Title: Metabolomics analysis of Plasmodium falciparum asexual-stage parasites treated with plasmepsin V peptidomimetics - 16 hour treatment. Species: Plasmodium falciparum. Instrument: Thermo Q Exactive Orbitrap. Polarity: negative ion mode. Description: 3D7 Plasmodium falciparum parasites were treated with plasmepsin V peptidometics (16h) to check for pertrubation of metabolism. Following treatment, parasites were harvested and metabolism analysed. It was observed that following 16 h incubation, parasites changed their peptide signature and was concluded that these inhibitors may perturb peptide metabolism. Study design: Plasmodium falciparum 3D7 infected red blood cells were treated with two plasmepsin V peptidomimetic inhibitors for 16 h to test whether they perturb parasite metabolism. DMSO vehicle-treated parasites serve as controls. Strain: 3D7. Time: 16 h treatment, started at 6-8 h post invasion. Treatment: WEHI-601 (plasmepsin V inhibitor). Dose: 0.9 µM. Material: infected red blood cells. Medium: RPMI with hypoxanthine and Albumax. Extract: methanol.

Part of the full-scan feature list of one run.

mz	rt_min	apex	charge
1037.659	0.63	5.5e4	-
1071.977	0.66	7.8e4	-
717.445	0.67	6.1e4	-
736.799	0.69	8.6e4	-
932.692	0.69	6.8e4	-
746.756	0.71	8.2e4	-
100.979	0.74	7.2e4	-
228.975	0.74	6.3e4	-
122.958	0.74	5.8e4	-
489.302	0.74	5.7e4	-
188.911	0.75	9.5e4	-
825.229	0.75	9.3e4	-
228.894	0.75	8.3e4	-
100.998	0.75	6.5e4	-
1120.636	0.77	8.1e4	-
738.113	0.79	7.5e4	-
767.749	0.79	6.3e4	-
100.972	0.79	5.8e4	-
944.026	0.80	1.1e5	-
666.781	0.80	9.5e4	-
939.708	0.82	7.3e4	-
719.096	0.82	7.0e4	-
710.117	0.84	6.8e4	-
560.818	0.84	6.7e4	-
122.952	0.84	6.7e4	-
853.756	0.84	6.4e4	-
228.908	0.87	8.3e4	-
789.785	0.88	5.9e4	-
979.345	0.90	9.2e4	-
898.211	0.90	6.6e4	-
838.060	0.92	1.7e5	-
188.968	0.92	6.7e4	-
122.958	0.92	6.7e4	-
325.904	0.92	5.5e4	-
951.693	0.92	5.5e4	-
705.799	0.95	1.1e5	-
724.774	0.95	7.3e4	-
727.780	0.95	6.6e4	-
860.050	0.96	1.3e5	-
864.731	0.96	8.6e4	-
800.772	0.96	8.5e4	-
931.193	0.96	6.6e4	-
972.686	0.96	6.0e4	-
122.977	0.96	5.7e4	-
732.429	0.96	5.6e4	3
747.791	0.98	8.0e4	-
845.731	0.98	6.1e4	-
143.072	0.98	5.6e4	-
188.911	1.00	1.1e5	-
652.789	1.00	1.0e5	-
228.894	1.00	8.6e4	-
122.953	1.00	8.4e4	-
228.976	1.00	6.5e4	-
984.176	1.00	6.5e4	-
817.401	1.01	9.2e4	-
906.739	1.01	7.1e4	-
758.767	1.03	7.7e4	-
878.212	1.03	6.9e4	-
754.420	1.04	8.7e4	-
966.014	1.06	1.3e5	-
822.754	1.06	1.2e5	-
666.782	1.06	8.1e4	-
792.747	1.06	8.0e4	-
838.397	1.06	6.0e4	-
752.771	1.06	5.5e4	-
610.825	1.08	1.1e5	-
100.979	1.09	5.8e4	-
738.113	1.11	7.4e4	-
580.815	1.11	7.2e4	-
420.878	1.12	8.0e4	-
1107.300	1.12	6.6e4	-
736.799	1.16	9.4e4	-
652.818	1.16	7.3e4	-
524.869	1.16	5.8e4	-
992.692	1.16	5.8e4	-
944.024	1.17	8.1e4	-
648.119	1.17	7.0e4	-
641.825	1.17	6.6e4	-
122.977	1.17	6.1e4	-
101.061	1.19	7.4e4	-
1003.670	1.21	9.4e4	-
792.246	1.21	7.6e4	-
853.757	1.21	5.5e4	-
112.986	1.22	7.0e4	-
789.737	1.22	6.1e4	-
115.076	1.24	7.0e4	-
100.979	1.24	6.9e4	-
122.958	1.24	6.0e4	-
782.078	1.24	5.8e4	-
613.300	1.25	1.2e5	-
800.773	1.25	1.0e5	-
188.916	1.25	6.7e4	-
228.908	1.27	1.0e5	-
864.733	1.27	8.5e4	-
235.170	1.27	5.8e4	-
119.050	1.27	5.7e4	-
792.750	1.27	5.5e4	-
686.281	1.29	1.3e5	-
633.797	1.29	5.6e4	-
717.446	1.30	7.4e4	-
730.785	1.30	7.1e4	-
931.193	1.30	5.6e4	-
716.791	1.32	1.3e5	-
769.774	1.32	8.9e4	-
557.843	1.32	8.6e4	-
727.781	1.32	7.3e4	-
878.211	1.32	6.8e4	-
100.993	1.32	6.0e4	-
702.791	1.33	6.2e4	-
212.075	1.33	5.8e4	-
895.370	1.35	1.2e5	-
789.784	1.35	7.5e4	-
752.770	1.35	6.8e4	-
1085.310	1.36	7.3e4	-
1037.156	1.36	5.5e4	-
100.978	1.38	7.2e4	-
122.958	1.38	6.9e4	-
579.276	1.38	6.6e4	-
630.834	1.38	6.2e4	-
188.954	1.40	8.3e4	-
227.202	1.40	7.4e4	-
284.268	1.40	6.2e4	-
171.067	1.40	5.5e4	-
825.062	1.41	7.8e4	-
188.906	1.41	6.9e4	-
188.962	1.41	6.3e4	-
661.452	1.43	7.5e4	-
1015.673	1.43	7.3e4	-
228.969	1.45	8.4e4	-
599.834	1.45	7.1e4	-
122.982	1.45	6.4e4	-
931.192	1.45	5.9e4	-
917.726	1.45	5.6e4	-
94.981	1.46	1.8e5	-
188.968	1.46	9.2e4	-
898.714	1.46	6.1e4	-
845.727	1.46	5.9e4	-
495.842	1.48	1.0e5	-
188.912	1.48	5.6e4	-
694.808	1.49	1.1e5	-
125.900	1.49	8.4e4	-
121.029	1.49	5.6e4	-
979.345	1.51	1.0e5	-
171.139	1.51	9.2e4	-
515.851	1.51	9.0e4	-
842.764	1.51	6.8e4	-
1071.978	1.51	6.8e4	-
1037.655	1.53	8.6e4	-
838.396	1.54	7.9e4	-
792.747	1.54	6.2e4	-
633.799	1.56	7.6e4	-
100.993	1.56	6.1e4	-
711.436	1.56	5.6e4	-
780.763	1.57	1.3e5	-
754.420	1.57	5.9e4	-
730.786	1.59	7.1e4	-
966.013	1.61	9.7e4	-
746.755	1.61	6.5e4	-
686.780	1.62	7.7e4	-
228.908	1.64	9.5e4	-
100.979	1.64	7.5e4	-
420.877	1.64	7.3e4	-
710.119	1.65	5.6e4	-
724.775	1.67	7.3e4	-
655.291	1.67	6.1e4	-
772.749	1.69	6.9e4	-
560.818	1.69	5.6e4	-
789.738	1.69	5.5e4	3
1116.640	1.70	7.4e4	-
610.825	1.72	1.1e5	-
188.907	1.72	9.7e4	-
228.889	1.72	7.2e4	-
122.951	1.72	7.2e4	-
188.967	1.72	7.0e4	-
702.794	1.72	6.7e4	-
100.973	1.72	6.0e4	-
524.868	1.72	5.6e4	-
560.316	1.73	8.5e4	-
641.826	1.73	6.3e4	-
829.424	1.73	5.6e4	-
845.230	1.75	8.5e4	-
580.815	1.75	6.4e4	-
754.753	1.77	6.3e4	-
695.466	1.77	6.1e4	-
666.282	1.80	1.1e5	-
122.958	1.80	7.6e4	-
772.746	1.80	6.3e4	-
1037.157	1.80	5.8e4	-
752.771	1.80	5.6e4	-
633.797	1.80	5.5e4	-
898.210	1.81	9.4e4	-
188.912	1.81	8.4e4	-
228.895	1.81	6.9e4	-
1131.626	1.81	5.6e4	-
767.750	1.83	5.7e4	-
730.785	1.85	7.3e4	-
842.761	1.85	6.1e4	-
866.721	1.86	1.1e5	-
648.120	1.86	7.3e4	-
420.877	1.86	7.2e4	-
700.484	1.86	5.9e4	-
652.790	1.88	8.7e4	-
1037.659	1.88	6.5e4	-
716.789	1.89	9.6e4	-
683.774	1.89	8.6e4	-
112.986	1.89	6.3e4	-
873.381	1.91	1.2e5	-
485.854	1.91	8.6e4	-
767.417	1.93	1.7e5	-
886.728	1.94	1.1e5	-
931.198	1.94	9.8e4	-
928.720	1.94	7.0e4	-
939.704	1.94	6.5e4	-
825.062	1.96	8.1e4	-
895.370	1.99	1.0e5	-
610.826	1.99	9.9e4	-
972.689	1.99	9.6e4	-
188.907	1.99	7.6e4	-
228.888	2.01	6.7e4	-
228.970	2.02	6.2e4	-
906.737	2.02	6.1e4	-
951.193	2.02	5.5e4	-
736.800	2.04	1.2e5	-
1142.619	2.05	1.2e5	-
122.958	2.05	7.7e4	-
762.485	2.05	6.6e4	-
944.024	2.07	1.1e5	-
652.819	2.07	9.0e4	-
789.784	2.07	7.2e4	-
100.997	2.07	7.1e4	-
684.111	2.07	6.2e4	-
188.973	2.09	1.1e5	-
100.975	2.09	8.2e4	-
122.952	2.09	8.2e4	-
661.451	2.09	7.6e4	-
948.728	2.09	6.5e4	-
188.954	2.10	9.9e4	-
122.977	2.10	7.1e4	-
112.986	2.10	6.6e4	-
862.773	2.10	6.4e4	-
312.011	2.10	5.7e4	-
515.850	2.12	1.8e5	-
866.718	2.12	1.2e5	-
188.968	2.12	8.1e4	-
188.962	2.12	6.7e4	-
1037.158	2.12	5.7e4	-
122.000	2.13	1.0e5	-
747.790	2.13	8.5e4	-
702.791	2.13	7.6e4	-
769.773	2.15	1.0e5	-
227.167	2.15	5.6e4	-
228.908	2.17	9.3e4	-
557.843	2.17	8.8e4	-
100.979	2.18	7.1e4	-
486.856	2.20	5.6e4	-
738.113	2.21	8.0e4	-
717.448	2.21	7.0e4	-
825.230	2.23	8.3e4	-
129.056	2.23	5.9e4	-
1120.633	2.25	6.8e4	-
853.758	2.25	6.7e4	-
105.936	2.25	6.1e4	-
1107.299	2.25	5.7e4	-
579.276	2.25	5.5e4	-
979.346	2.26	8.2e4	-
783.464	2.26	6.5e4	-
1037.655	2.26	6.5e4	-
236.105	2.26	5.6e4	-
560.317	2.28	1.1e5	-
1056.654	2.28	9.4e4	-
91.639	2.28	9.4e4	-
716.791	2.28	8.1e4	-
504.860	2.28	6.6e4	-
188.917	2.28	6.1e4	-
873.382	2.29	1.2e5	-
686.281	2.29	1.1e5	-
610.825	2.29	1.1e5	-
228.969	2.29	6.1e4	-
873.714	2.31	5.9e4	-
294.938	2.31	5.7e4	-
772.750	2.33	1.1e5	-
557.294	2.33	7.9e4	-
560.818	2.33	7.6e4	-
789.784	2.33	7.1e4	-
966.014	2.34	1.2e5	-
694.809	2.34	9.8e4	-
919.701	2.34	9.2e4	-
648.119	2.34	8.9e4	-
972.684	2.34	8.9e4	-
754.421	2.34	7.9e4	-
1071.975	2.34	7.9e4	-
939.706	2.34	7.3e4	-
689.451	2.34	6.9e4	-
739.763	2.36	9.0e4	-
126.905	2.36	6.2e4	-
951.192	2.36	6.1e4	-
130.087	2.36	6.0e4	-
719.264	2.37	1.3e5	-
663.807	2.37	1.2e5	-
792.247	2.37	9.1e4	-
273.925	2.37	7.7e4	-
758.776	2.39	1.1e5	-
100.979	2.39	8.3e4	-
228.894	2.39	7.9e4	-
630.835	2.39	5.8e4	-
683.820	2.39	5.6e4	-
119.050	2.39	5.5e4	-
228.908	2.41	1.1e5	-
115.076	2.41	7.8e4	-
767.748	2.41	7.5e4	-
1116.639	2.41	6.8e4	-
1089.639	2.42	1.0e5	-
845.729	2.42	7.0e4	-
123.971	2.44	1.5e5	-
122.958	2.44	8.4e4	-
652.788	2.44	8.0e4	-
168.962	2.44	7.1e4	-
277.145	2.44	7.0e4	-
1078.647	2.44	5.6e4	-
188.962	2.45	1.0e5	-
661.452	2.45	7.5e4	-
188.910	2.47	9.9e4	-
754.753	2.49	8.4e4	-
485.854	2.49	8.1e4	-
686.780	2.49	8.0e4	-
122.978	2.49	7.9e4	-
212.075	2.49	6.3e4	-
767.417	2.50	1.7e5	-
100.993	2.50	6.3e4	-
919.703	2.50	5.8e4	-
780.761	2.52	1.4e5	-
895.372	2.52	9.6e4	-
792.743	2.52	6.7e4	-
803.073	2.52	6.1e4	-
325.904	2.52	5.6e4	-
772.248	2.53	1.2e5	-
652.819	2.53	1.1e5	-
188.917	2.53	9.4e4	-
188.968	2.53	8.9e4	-
381.203	2.53	7.9e4	-
165.019	2.55	1.1e5	-
739.262	2.55	1.0e5	2
206.047	2.55	7.9e4	-
142.982	2.55	6.5e4	-
749.764	2.57	1.4e5	-
822.755	2.57	1.1e5	-
717.447	2.57	6.1e4	-
860.384	2.57	5.5e4	-
495.842	2.58	1.3e5	-
91.639	2.58	8.7e4	-
864.733	2.58	8.5e4	-
800.773	2.58	8.2e4	-
878.211	2.58	8.1e4	-
758.763	2.58	7.9e4	-
100.978	2.58	7.4e4	-
746.756	2.58	7.3e4	-
1037.658	2.60	5.7e4	-
928.717	2.62	5.9e4	-
845.229	2.63	9.1e4	-
580.315	2.63	8.5e4	-
325.904	2.63	5.7e4	-
838.395	2.65	7.9e4	-
932.694	2.65	6.9e4	-
94.981	2.66	2.1e5	-
860.050	2.66	1.2e5	-
560.316	2.66	1.1e5	2
979.342	2.66	1.0e5	-
811.763	2.66	8.6e4	-
112.986	2.66	7.6e4	-
420.877	2.66	7.1e4	-
711.435	2.66	6.9e4	-
643.798	2.68	1.5e5	-
747.790	2.68	1.1e5	-
614.803	2.68	8.7e4	-
1142.619	2.68	8.3e4	-
122.958	2.68	7.5e4	-
228.970	2.68	6.7e4	-
269.928	2.68	6.0e4	-
124.972	2.69	1.2e5	-
663.807	2.69	1.1e5	-
1116.641	2.69	7.9e4	-
898.710	2.69	7.1e4	-
972.683	2.69	7.0e4	-
143.071	2.69	5.7e4	-
495.842	2.73	1.2e5	-
1049.987	2.73	8.7e4	-
339.200	2.73	7.3e4	-
931.193	2.73	7.3e4	-
580.814	2.73	6.7e4	-
235.170	2.73	6.0e4	-
944.026	2.74	1.2e5	-
730.786	2.74	8.0e4	-
984.175	2.74	7.8e4	-
1071.978	2.74	7.7e4	-
188.912	2.76	1.1e5	-
228.894	2.76	1.0e5	-
188.962	2.76	8.5e4	-
273.925	2.76	8.0e4	-
122.977	2.76	7.8e4	-
732.094	2.77	2.2e5	-
